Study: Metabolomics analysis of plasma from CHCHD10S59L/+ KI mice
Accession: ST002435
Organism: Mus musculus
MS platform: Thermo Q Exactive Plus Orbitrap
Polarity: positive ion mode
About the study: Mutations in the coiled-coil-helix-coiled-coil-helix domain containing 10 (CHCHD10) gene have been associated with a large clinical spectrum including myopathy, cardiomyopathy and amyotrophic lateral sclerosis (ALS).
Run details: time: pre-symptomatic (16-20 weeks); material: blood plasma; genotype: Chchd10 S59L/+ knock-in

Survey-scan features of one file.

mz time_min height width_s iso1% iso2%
366.276 5.92 3.0e5 4 - -
130.065 5.92 9.4e5 5 13 -
74.061 5.92 5.2e5 3 - -
158.084 5.92 3.3e5 4 - -
143.073 5.93 4.3e5 2 - -
203.103 5.93 3.3e5 6 - -
160.076 5.93 3.2e5 4 - -
192.065 5.94 4.1e5 4 20 -
209.092 5.95 9.7e5 4 - -
231.170 5.95 4.0e5 3 - -
227.079 5.95 1.7e6 4 12 -
61.040 5.95 7.1e5 6 - -
323.233 5.95 7.1e5 2 19 -
86.061 5.96 6.8e5 9 - -
316.249 5.96 6.4e5 3 18 -
230.125 5.96 3.2e5 3 - -
249.061 5.97 1.8e6 3 12 -
362.242 5.97 6.0e5 2 19 -
385.036 5.98 4.2e5 3 15 -
158.964 5.98 8.1e5 1 - -
375.211 5.99 2.8e5 2 - -
72.082 5.99 1.2e6 45 - -
375.138 6.00 5.4e5 5 - -
248.126 6.00 1.7e6 6 12 -
173.079 6.00 6.0e5 16 - -
289.101 6.00 4.4e5 3 15 -
215.126 6.00 3.3e5 17 - -
61.041 6.03 6.4e5 2 - -
174.124 6.03 4.6e5 4 9 -
86.061 6.04 5.3e5 2 - -
364.122 6.04 7.1e5 8 - -
90.968 6.04 3.2e5 2 - -
83.061 6.05 8.7e5 1 - -
211.069 6.06 6.1e5 18 - -
61.041 6.06 5.8e5 1 - -
92.982 6.08 3.1e5 7 - -
170.079 6.08 1.1e6 8 - -
132.004 6.08 1.0e6 8 - -
218.920 6.08 6.2e5 11 - -
737.362 6.08 3.2e5 6 53 -
736.860 6.08 1.5e6 6 - -
83.061 6.08 9.1e5 2 - -
86.061 6.08 5.0e5 2 - -
804.848 6.09 1.8e6 5 14 -
805.350 6.09 5.6e5 5 - -
172.095 6.09 2.2e6 16 8 -
771.356 6.09 5.8e5 5 - -
839.343 6.09 2.8e5 2 - -
61.041 6.10 6.1e5 2 - -
228.085 6.10 4.5e5 7 - -
72.082 6.10 5.4e5 3 - -
668.872 6.10 4.5e5 6 - -
82.946 6.11 3.1e5 14 - -
86.061 6.11 4.6e5 1 - -
156.063 6.11 2.9e5 7 - -
74.097 6.12 6.4e5 2 - -
216.923 6.12 1.9e6 11 - -
80.949 6.12 9.5e5 10 - -
420.886 6.12 8.6e5 9 - -
692.837 6.12 4.0e5 8 - -
319.150 6.12 2.7e5 9 - -
83.061 6.13 9.4e5 1 - -
556.862 6.13 5.6e5 7 - -
230.064 6.14 9.3e5 10 - -
488.874 6.14 7.1e5 6 - -
352.899 6.14 5.9e5 9 - -
624.849 6.14 5.4e5 3 10 -
760.825 6.14 3.2e5 4 - -
261.132 6.14 2.8e5 14 - -
61.041 6.14 5.9e5 2 - -
281.905 6.14 4.7e5 7 - -
210.111 6.14 3.4e5 2 - -
210.161 6.14 3.0e5 2 - -
352.185 6.14 2.9e5 6 - -
422.883 6.14 2.7e5 8 - -
347.231 6.14 2.7e5 5 - -
217.105 6.14 5.0e5 15 13 -
267.117 6.14 3.1e5 6 - -
302.197 6.15 1.0e6 5 19 -
61.041 6.17 6.3e5 2 - -
72.082 6.19 1.0e6 10 - -
80.949 6.21 6.0e5 5 - -
623.319 6.22 2.9e5 4 - -
270.065 6.22 3.1e5 5 - -
61.041 6.23 6.7e5 4 - -
173.056 6.23 4.3e5 2 - -
559.333 6.23 1.6e6 3 34 6
583.326 6.23 4.2e5 3 32 -
220.109 6.23 3.0e5 3 - -
123.056 6.24 1.0e6 3 7 -
266.056 6.25 9.1e5 2 7 5
288.038 6.25 3.6e5 2 - -
414.014 6.25 4.0e5 6 15 -
549.989 6.27 4.7e5 6 14 -
102.047 6.27 3.6e5 5 - -
118.066 6.27 1.7e6 5 - -
465.100 6.27 1.2e6 4 22 4
149.060 6.27 1.1e6 5 11 -
397.112 6.27 1.0e6 4 25 -
288.218 6.27 8.3e5 2 15 -
278.038 6.27 6.2e5 5 - -
107.050 6.27 3.5e5 5 - -
533.087 6.27 3.5e5 5 - -
319.112 6.27 2.8e5 2 - -
128.071 6.28 1.7e6 216 - -
106.087 6.28 1.6e6 55 - -
131.050 6.28 7.8e5 4 10 -
190.087 6.28 5.2e5 5 12 -
194.118 6.28 4.4e5 3 - -
144.081 6.28 3.1e5 4 - -
584.174 6.28 3.1e5 4 45 -
248.126 6.28 6.8e5 5 - -
482.001 6.28 5.9e5 6 13 -
617.977 6.28 2.8e5 6 23 -
685.964 6.28 2.7e5 4 - -
577.413 6.29 4.3e5 2 38 -
289.101 6.30 1.7e6 3 18 6
74.061 6.31 5.6e5 17 - -
362.242 6.31 1.0e6 2 17 -
61.041 6.31 7.4e5 3 - -
323.234 6.31 3.9e5 3 20 -
112.076 6.31 5.1e5 17 - -
173.165 6.31 2.8e5 2 - -
348.265 6.31 2.7e5 3 29 -
295.202 6.32 4.1e5 2 19 -
317.184 6.32 3.9e5 2 17 -
222.149 6.32 4.9e5 2 21 -
70.066 6.32 3.9e5 38 - -
104.071 6.32 3.0e5 36 - -
158.118 6.33 6.2e5 5 11 -
85.065 6.33 3.1e5 1 - -
123.100 6.33 3.1e5 14 - -
282.230 6.33 8.5e5 2 14 -
545.317 6.33 7.9e5 2 36 -
130.159 6.33 3.9e5 36 - -
113.071 6.34 5.4e5 3 - -
61.041 6.34 7.2e5 1 - -
479.303 6.34 3.5e5 3 24 -
123.117 6.34 2.8e5 2 - -
83.061 6.35 1.4e6 14 8 -
85.065 6.35 6.3e5 1 - -
129.103 6.35 4.0e5 2 - -
84.082 6.35 3.2e5 2 - -
132.066 6.35 2.7e5 18 - -
112.076 6.35 6.4e5 5 - -
62.061 6.35 4.2e5 2 - -
184.170 6.35 3.3e5 10 - -
172.170 6.36 4.1e5 3 - -
114.092 6.36 5.8e5 106 - -
158.154 6.36 4.3e5 25 15 -
149.024 6.36 3.7e5 39 - -
223.142 6.37 1.6e6 3 12 -
176.129 6.37 3.5e5 3 - -
60.045 6.38 3.9e5 39 - -
201.160 6.38 3.3e5 4 - -
74.097 6.41 1.4e6 38 - -
140.071 6.41 3.9e5 4 - -
112.076 6.42 4.9e5 4 - -
74.061 6.42 4.5e5 13 - -
211.069 6.42 3.2e5 13 - -
61.041 6.43 6.5e5 13 - -
59.061 6.43 4.2e5 16 - -
347.232 6.43 3.1e5 5 20 -
210.111 6.43 4.8e5 4 10 -
230.064 6.43 3.7e5 6 - -
543.428 6.44 4.5e5 3 41 -
83.061 6.45 1.2e6 25 - -
497.348 6.45 1.8e6 3 33 5
301.213 6.46 5.1e5 5 19 -
80.949 6.46 8.4e5 5 - -
170.118 6.46 8.2e5 4 10 -
114.067 6.46 7.0e5 20 - -
104.108 6.46 6.4e5 5 - -
143.082 6.46 5.7e5 3 - -
210.161 6.46 5.1e5 4 - -
113.072 6.46 5.1e5 3 - -
111.056 6.46 4.6e5 4 - -
95.061 6.46 3.5e5 4 - -
203.103 6.46 3.5e5 3 - -
325.250 6.46 3.4e5 4 - -
81.046 6.46 3.2e5 4 - -
157.098 6.46 3.2e5 3 - -
82.946 6.46 2.7e5 5 - -
196.145 6.46 2.7e5 4 - -
288.171 6.47 4.2e5 3 15 -
125.071 6.47 3.8e5 4 - -
586.344 6.48 3.1e5 3 38 -
150.078 6.49 6.7e5 3 7 -
352.260 6.49 3.1e5 3 17 -
246.207 6.50 2.0e6 3 13 -
158.964 6.50 3.8e5 3 - -
449.373 6.53 3.1e5 2 30 -
475.366 6.54 2.2e6 3 28 5
203.103 6.54 2.8e5 1 - -
330.203 6.54 2.7e5 2 - -
203.176 6.54 3.0e5 3 11 -
545.444 6.54 2.9e5 5 - -
215.176 6.55 6.8e5 5 13 -
115.087 6.55 6.3e5 4 - -
87.092 6.55 4.6e5 4 - -
